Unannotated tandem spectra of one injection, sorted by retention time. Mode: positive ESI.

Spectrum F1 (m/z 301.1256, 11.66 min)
84.961 5
123.019 3
159.842 4
224.902 7
251.889 24
254.851 11
256.854 4
277.868 5
279.873 4
301.125 100

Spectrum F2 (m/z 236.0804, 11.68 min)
155.070 8
163.030 4
169.933 15
173.082 4
183.912 32
185.930 7
201.922 28
203.938 19
213.922 100
214.926 9
219.936 11
231.937 14
236.084 11

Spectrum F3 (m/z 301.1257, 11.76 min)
84.961 5
89.061 3
121.016 3
155.072 4
204.162 3
236.881 3
238.820 3
251.889 12
272.862 3
278.875 3
301.125 100

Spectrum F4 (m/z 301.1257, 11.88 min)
84.961 7
154.915 3
179.220 3
195.899 3
251.888 9
254.850 4
277.868 4
278.898 4
301.125 100

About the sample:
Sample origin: Homo sapiens
Acquired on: Q Exactive
Study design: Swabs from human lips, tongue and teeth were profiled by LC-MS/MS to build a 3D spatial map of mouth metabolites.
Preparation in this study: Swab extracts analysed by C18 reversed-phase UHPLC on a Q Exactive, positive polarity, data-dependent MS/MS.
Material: mouth swab
Method: C18 RP-UHPLC, Q Exactive, positive mode
Study: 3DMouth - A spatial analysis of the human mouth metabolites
